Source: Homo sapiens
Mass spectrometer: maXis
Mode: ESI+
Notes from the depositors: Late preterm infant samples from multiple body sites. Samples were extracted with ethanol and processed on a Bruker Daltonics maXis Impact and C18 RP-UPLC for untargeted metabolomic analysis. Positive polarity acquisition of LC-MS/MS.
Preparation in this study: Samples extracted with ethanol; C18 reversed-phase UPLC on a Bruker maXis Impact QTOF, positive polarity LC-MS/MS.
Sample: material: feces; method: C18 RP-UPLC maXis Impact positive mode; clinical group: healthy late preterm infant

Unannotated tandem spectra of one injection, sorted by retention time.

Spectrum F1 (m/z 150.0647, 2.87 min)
105.0361 100
95.0511 35
77.0393 18
106.0377 8
150.0629 4

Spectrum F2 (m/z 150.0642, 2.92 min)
105.0355 100
95.0499 29
77.0409 20
106.0383 11
96.0530 5
79.0553 5
78.0408 4

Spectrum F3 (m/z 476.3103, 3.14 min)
229.0983 100
184.0771 79
183.0925 27
130.0667 19
230.1012 16
188.0728 9
185.0790 9
265.1039 7
156.0818 7
133.0864 7
89.0615 6
213.1220 6
233.0815 6
283.1106 5
148.0622 5
249.0764 5
255.1162 5
177.1097 4

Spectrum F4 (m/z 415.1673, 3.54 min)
263.0825 100
245.0717 91
227.0612 27
246.0741 8
264.0871 8
281.0924 7
415.1682 6
209.0499 5
189.0443 4
171.0338 2
228.0636 2
265.0840 2

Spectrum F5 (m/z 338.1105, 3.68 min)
215.0256 100
105.0347 96
230.0728 65
285.0670 58
197.0134 50
267.0559 35
231.0741 28
179.0028 23
286.0685 23
149.0595 21
207.0579 20
181.0404 20
163.0308 19
160.9919 16
106.0387 15
268.0564 15
216.0268 14
225.0690 13

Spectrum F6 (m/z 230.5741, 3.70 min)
105.0353 100
215.0246 62
149.0612 47
197.0143 42
179.0038 22
160.9924 11
95.0499 10
106.0390 8
150.0649 8
77.0400 6
216.0287 5
163.0294 5
198.0164 4
181.0388 3

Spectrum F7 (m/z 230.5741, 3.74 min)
105.0352 100
215.0246 60
149.0611 53
197.0144 39
179.0036 21
95.0508 11
106.0381 9
160.9930 9
77.0402 7
216.0277 7
150.0644 7
163.0299 4
198.0159 4
181.0375 2
117.0038 2
145.0206 2

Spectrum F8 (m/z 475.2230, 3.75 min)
229.0991 100
184.0773 50
183.0931 20
279.1414 19
297.1521 18
230.1023 15
130.0663 11
188.0721 9
237.0927 8
185.0805 7
257.0945 6
223.0774 5
156.0821 4
211.0802 4
146.0610 4
159.0930 4
261.1305 4
213.1249 4

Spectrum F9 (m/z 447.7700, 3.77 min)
133.0880 100
89.0611 88
177.1134 48
144.0775 27
233.0796 26
277.0988 20
235.0873 18
199.0884 16
251.0815 15
102.0691 15
240.1159 14
425.7272 13
321.1227 13
218.1028 13
234.0833 11
105.0363 11
124.0802 9
303.0614 9

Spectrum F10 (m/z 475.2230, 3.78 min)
229.0991 100
184.0771 57
183.0934 19
230.1023 15
130.0666 13
188.0729 9
185.0811 8
279.1427 7
297.1559 6
267.1231 5
146.0619 5
257.0938 4
213.1248 4
156.0825 4
269.1664 3
342.1856 3
159.0932 3
211.0846 2

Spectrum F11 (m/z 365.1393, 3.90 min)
110.0729 100
365.1444 60
156.0784 47
251.1291 20
363.1779 17
111.0789 16
349.2002 16
201.1048 15
149.0625 13
83.0624 13
121.0640 10
302.1901 9
135.0831 8
82.0556 8
95.0854 8
105.0340 7
125.0600 6
143.0860 5

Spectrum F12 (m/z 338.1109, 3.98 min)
338.1087 100
275.0591 64
336.1917 48
259.0877 37
105.0355 34
149.0613 28
277.0943 27
107.0882 27
215.0246 25
201.0254 23
108.0528 21
151.1113 21
304.1942 20

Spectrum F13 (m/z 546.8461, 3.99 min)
337.1081 100
133.0876 35
338.1111 20
89.0617 19
233.0804 13
177.1143 13
102.0691 6
144.0789 5
124.0820 4
87.0453 4
155.1023 4
545.2990 4
335.1807 3
339.1164 3
337.0352 2
134.0900 2
221.1383 2
229.0971 2

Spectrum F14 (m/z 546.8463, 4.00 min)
337.1083 100
338.1119 20
233.0802 16
133.0880 12
89.0615 9
177.1146 7
339.1133 3
296.1088 2
377.1330 2

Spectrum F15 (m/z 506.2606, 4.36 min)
506.2609 100
147.1169 15
222.0586 15
470.2382 15
331.2292 13
503.3607 12
85.0306 10
313.2160 9
245.1411 8
125.0977 8
271.2063 8
299.2049 8
105.0710 7
459.1376 7
149.0949 7
144.1036 7
123.0832 7
159.1136 6

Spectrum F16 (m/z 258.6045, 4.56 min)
105.0345 100
215.0244 44
163.0762 37
197.0134 24
179.0021 13
106.0383 7
216.0262 5
160.9934 5
95.0505 5
164.0804 4
144.1037 4
151.0319 3
198.0182 3
233.0357 2
77.0414 2
211.0305 2

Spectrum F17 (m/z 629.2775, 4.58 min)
162.1138 100
468.1704 46
629.2780 45
570.2038 19
469.1747 17
407.0591 11
315.0908 8
571.2054 6
163.1162 6
313.0938 6
409.0764 6
393.1912 4
470.1704 4
261.1096 4
331.0684 4
389.1978 3
391.2115 3
389.1607 3

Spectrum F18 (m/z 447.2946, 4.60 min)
447.2956 100
302.1880 30
303.1911 7
227.1279 5
445.2494 4
330.1816 4
348.1943 3
215.0257 3
197.0123 3
413.2182 2
245.1396 2
109.1028 2
247.0843 2
163.0756 2
261.1132 2
331.1810 2
125.0963 2
309.1700 2

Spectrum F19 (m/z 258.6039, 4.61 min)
215.0239 100
105.0342 72
197.0136 63
179.0029 30
163.0759 25
160.9922 14
216.0269 7
106.0372 7
191.0588 7
233.0340 6
198.0165 5
131.0035 4
164.0784 4
95.0507 3
112.9919 3
209.0688 3
77.0403 3
173.0487 3

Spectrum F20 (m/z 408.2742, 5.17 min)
85.0287 100
408.2738 94
145.0492 39
144.1031 37
114.0681 13
204.1244 10
145.1013 9
91.0543 8
105.0693 8
107.0871 7
81.0698 7
117.0706 6
159.0419 6
93.0703 6
105.0350 6
147.1169 5
135.1129 5
79.0558 5

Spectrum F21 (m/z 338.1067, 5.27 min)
338.1082 100
85.0294 65
149.0610 37
336.1858 33
215.0221 32
133.0989 26
105.0325 24
79.0498 20
135.0802 19
131.0870 18
133.0660 17
277.2133 16
147.0821 16
245.0664 16
161.1323 16
136.0760 15
336.2417 15
159.0782 14

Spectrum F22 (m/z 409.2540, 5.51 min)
409.2543 100
85.0285 22
145.0492 6
269.1360 4
144.0993 4
351.1592 3
133.1014 2
407.2389 2
121.0665 2
109.0639 1
131.0865 1
204.1209 1
93.0684 1
151.1059 1
95.0880 1
135.0800 1
81.0708 1
165.1246 1

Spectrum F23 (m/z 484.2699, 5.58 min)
484.2694 100
85.0278 30
189.1628 19
144.1014 18
394.2912 16
119.0852 11
274.1066 10
133.0993 9
130.0856 9
131.0849 6
105.0691 6
203.1769 6
147.1179 5
93.0689 5
161.1304 4
147.0787 4
135.1175 4
275.1088 4

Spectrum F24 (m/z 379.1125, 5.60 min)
379.1121 100
149.0578 56
215.1258 39
105.0330 24
120.0792 23
133.0993 9
150.0629 8
299.1313 7
109.0998 6
193.1236 6
109.0639 6
121.0828 6
147.1150 6
157.1021 6
166.0889 6
377.1954 6
377.2235 6
137.0948 5

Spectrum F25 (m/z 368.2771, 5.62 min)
85.0284 100
368.2761 77
144.1007 21
189.1623 14
229.1423 12
109.1010 11
95.0857 9
81.0700 8
119.0840 8
123.1159 7
133.1005 7
147.1143 6
163.1478 5
86.0325 5
366.1418 4
207.1719 4
91.0541 4
103.0387 4

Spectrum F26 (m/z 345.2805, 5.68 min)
85.0283 100
285.2043 14
144.1010 14
345.2810 9
183.1734 8
105.0333 6
163.0743 5
86.0319 5
286.2062 3

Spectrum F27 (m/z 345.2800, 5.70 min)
85.0285 100
285.2032 13
144.1013 13
345.2808 10
105.0329 8
163.0749 7
183.1737 7
86.0316 5
286.2077 3

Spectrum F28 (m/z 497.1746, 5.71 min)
497.1743 100
277.0656 20
381.0920 15
233.0772 13
129.0515 8
375.1384 6
278.0677 3
382.0952 3
261.1090 2
234.0780 2
376.1458 1
495.2940 1
409.1188 1
495.2437 1
285.1197 1
105.0341 1
163.0759 1
95.0860 1

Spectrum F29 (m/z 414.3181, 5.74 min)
414.3180 100
141.1272 30
85.0286 23
109.1001 19
144.1010 16
235.2039 14
207.2104 13
123.1162 11
95.0839 10
253.2149 9
81.0707 8
412.2988 7
217.1947 6
147.1156 6
135.1153 6
271.2271 5
151.1466 4
97.0652 4

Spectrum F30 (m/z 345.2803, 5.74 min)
85.0283 100
163.0752 74
105.0333 72
144.1002 15
285.2022 15
86.0326 10
164.0777 10
106.0365 10
345.2782 8
133.0998 6
194.1252 6
183.1752 6
193.1223 5
147.1140 5
121.1012 4
131.0843 4
148.1199 4
95.0855 4

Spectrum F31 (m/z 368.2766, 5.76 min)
85.0285 100
368.2772 63
144.1008 17
189.1618 11
180.9876 8
95.0849 8
152.9937 8
81.0701 7
109.1008 6
123.1164 6
133.0998 6
309.2025 6
207.1721 5
86.0319 4
119.0842 4
147.1152 4
163.1476 3
162.9778 3

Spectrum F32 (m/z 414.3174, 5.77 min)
119.0847 100
414.3188 52
85.0286 27
144.0994 16
135.0802 16
253.1941 14
141.1265 14
159.1148 13
123.1156 12
120.0886 12
147.1177 12
109.0990 11
107.0871 10
145.1012 9
199.1479 9
412.2983 9
135.1158 8
95.0850 7

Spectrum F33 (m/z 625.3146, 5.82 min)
622.0230 100
623.0256 26
625.3138 13
540.0005 12
477.9840 5
558.0115 4
437.2102 3
393.9667 3
475.9899 2
455.9812 2

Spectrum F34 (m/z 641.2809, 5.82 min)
453.1755 100
641.2810 98
471.1848 67
335.2156 62
337.1011 59
227.1260 58
148.0605 30
263.0778 29
454.1805 27
415.1613 23
337.2339 22
331.1843 21
324.1392 19
639.3347 19
472.1891 17
336.2163 16
338.1084 16
301.0922 15

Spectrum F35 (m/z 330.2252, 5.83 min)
149.0579 100
105.0331 28
247.0837 11
150.0626 6
229.0742 6
148.0582 6
95.0856 5
121.0990 5
109.1010 5
247.2031 5
119.0838 4
147.1155 4
130.0486 4
135.1145 4
131.0855 3
84.0435 3
123.0789 3
149.0960 3

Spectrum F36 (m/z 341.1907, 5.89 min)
105.0328 100
163.0739 95
341.1907 37
109.1014 11
164.0767 10
259.1664 10
285.1290 9
133.0972 8
81.0697 7
91.0532 7
107.0850 6
106.0364 6
95.0820 6
131.0837 5
159.1155 5
85.0292 5
93.0681 4
143.0858 4

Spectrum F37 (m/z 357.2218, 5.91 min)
85.0282 100
163.0740 62
121.0271 51
105.0329 48
179.0684 32
299.2182 27
144.1011 14
135.1162 11
83.0859 9
149.1326 9
109.1006 9
355.2772 9
161.1316 8
111.0795 8
119.0864 7
197.1884 7
147.1154 6
81.0695 6

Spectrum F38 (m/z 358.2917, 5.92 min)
85.0283 100
358.2915 48
163.0739 27
299.2186 23
105.0326 21
121.0275 21
144.1011 13
179.0679 12
197.1876 7
300.2228 4
86.0316 4
149.0617 3
83.0859 3
147.1157 3
95.0851 3
215.1988 3
161.0591 2
164.0783 2

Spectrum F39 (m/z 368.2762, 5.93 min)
85.0286 100
368.2758 44
144.1004 33
366.1393 9
109.1012 8
95.0860 8
86.0329 7
309.2063 7
311.2202 5
97.0991 5
135.1169 4
105.0710 4
165.1609 4
81.0684 4
121.1018 4
366.2310 4
151.1097 3
209.1885 3

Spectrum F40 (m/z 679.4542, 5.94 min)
679.4534 100
365.1321 80
337.1011 32
367.2046 22
366.1356 16
365.2269 9
335.2150 9
363.1172 7
368.2084 5
338.1060 5
365.1939 3
367.1499 3
677.3812 3
364.1233 3
677.4360 2
366.2334 2
369.1804 2
363.2066 2

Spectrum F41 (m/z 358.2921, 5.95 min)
85.0281 100
358.2921 47
105.0330 40
121.0273 37
163.0745 37
179.0679 24
299.2195 17
144.1014 12
197.1895 7
164.0764 5
149.0560 4
125.0951 4
107.0861 3
109.0990 3
123.1176 3
123.0806 3
135.1177 3
133.1006 3

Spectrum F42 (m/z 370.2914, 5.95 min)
85.0285 100
370.2915 52
144.1017 22
311.2202 11
368.2768 10
121.1007 7
191.1767 7
209.1905 6
135.1162 6
109.1017 5
107.0847 4
129.0774 4
277.2109 4
95.0855 4
81.0692 4
139.1090 4
163.0728 3
312.2173 3

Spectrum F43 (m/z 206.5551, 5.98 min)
105.0342 100
197.0099 69
178.9996 41
95.0493 30
160.9896 21
77.0382 17
150.9830 15
106.0348 7
117.0010 6
147.9822 4
168.9924 4

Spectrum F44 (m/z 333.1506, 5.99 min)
149.0584 100
105.0329 32
150.0617 11
215.0204 5
197.0103 4
106.0364 2

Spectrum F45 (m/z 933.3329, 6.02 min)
619.2194 100
620.2227 36
637.2288 11
621.2205 11
469.0432 9
638.2321 4
470.0459 2

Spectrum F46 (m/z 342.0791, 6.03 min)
105.0329 100
149.0582 65
283.0236 24
238.9969 20
150.9824 16
212.9823 16
195.0082 11
163.0737 10
168.9930 8
106.0368 7
150.0623 6
230.9932 6
176.9980 4
95.0495 4
265.0097 4
284.0256 4
213.9857 3
220.9881 3

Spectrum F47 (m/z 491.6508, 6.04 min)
334.0932 100
149.0583 65
105.0328 41
475.1021 29
371.0766 13
335.0959 13
215.0202 12
389.0865 10
285.0615 10
476.1045 8
197.0103 7
150.0614 6
267.0511 6
178.9998 5
345.0616 4
106.0359 3
372.0799 3
273.0749 2

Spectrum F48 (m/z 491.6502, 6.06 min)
334.0928 100
149.0582 64
105.0325 42
475.1013 30
215.0202 12
335.0955 12
371.0762 12
389.0860 10
285.0612 9
476.1050 9
197.0102 7
150.0617 7
267.0509 6
178.9998 4
106.0360 4
345.0608 4
273.0748 2
336.0896 2

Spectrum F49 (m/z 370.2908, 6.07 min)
85.0280 100
370.2906 62
149.0580 26
311.2167 17
144.1013 13
105.0331 10
191.1765 9
109.1002 7
135.1146 7
125.0958 6
121.1001 6
209.1886 5
86.0318 4
97.1007 4
263.0761 4
107.0834 3
245.0641 3
149.1317 3

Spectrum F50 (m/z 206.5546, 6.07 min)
105.0335 100
197.0105 58
179.0006 38
95.0483 20
160.9897 15
150.9820 12
77.0402 11
106.0375 10
168.9928 7
198.0152 4
56.9688 4
96.0511 3

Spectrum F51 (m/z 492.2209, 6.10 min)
334.0928 100
149.0583 74
105.0325 44
475.0993 25
371.0763 13
285.0604 12
215.0199 12
335.0955 11
389.0855 9
476.1036 9
267.0512 7
197.0100 7
150.0616 6
373.2210 5
355.2139 4
372.0789 3
178.9980 3
184.0705 3

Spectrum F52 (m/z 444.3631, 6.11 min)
444.3625 100
85.0279 61
367.2793 18
144.0994 13
368.2812 4
265.2491 4
86.0311 4
247.2393 4
283.1839 3
135.1154 3
373.2234 3
149.1307 3
121.1001 2
269.1699 2
95.0848 2
297.2023 2
241.1398 2
97.1006 2

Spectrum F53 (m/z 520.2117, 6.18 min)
149.0579 100
105.0325 13
150.0612 10
193.0832 6
337.1234 4
333.0917 2

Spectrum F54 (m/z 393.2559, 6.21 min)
393.2556 100
85.0276 33
373.2213 18
391.2345 15
355.2063 10
144.0991 9
247.0806 9
95.0845 6
121.1009 6
91.0553 5
191.1775 5
125.0960 4
135.1142 4
109.1002 4
337.1922 4
123.0803 4

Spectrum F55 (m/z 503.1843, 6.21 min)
149.0578 100
105.0326 16
150.0613 11
193.0825 4
373.2210 3
282.0789 3
99.0418 2
501.3293 2
337.1212 2

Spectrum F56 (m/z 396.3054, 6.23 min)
85.0279 100
396.3058 96
144.0999 13
373.2213 13
355.2104 12
277.0980 8
235.2040 7
109.0995 6
121.1004 6
147.1135 6
133.0999 6
119.0826 6
145.1021 5
95.0837 5
379.3090 5
197.0098 5
86.0316 4
97.0997 4

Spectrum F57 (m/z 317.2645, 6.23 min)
149.0578 100
105.0324 38
150.0613 12
106.0356 3
95.0844 3

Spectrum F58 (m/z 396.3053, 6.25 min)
85.0281 100
396.3043 78
149.0584 31
144.0988 17
373.2213 9
105.0309 7
121.1008 7
355.2089 7
367.1732 6
277.0997 6
145.1006 6
215.0236 5
161.1282 5
105.0689 5
151.1102 5
233.0645 5
135.1174 5
133.0980 5

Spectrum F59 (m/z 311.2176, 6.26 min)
149.0578 100
293.2075 61
105.0326 49
294.2101 13
95.0844 5
165.1252 5
275.1958 5
125.0969 5
133.0996 4
295.2184 4
121.0644 4
140.9919 4
107.0836 4
131.0838 4
109.1012 4
121.0991 3
109.0648 3
79.0540 3

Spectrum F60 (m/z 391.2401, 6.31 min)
391.2404 100
156.0753 18
110.0688 12
367.1755 7
197.0137 6
163.0718 6
149.0573 6
215.0137 5
247.0822 4
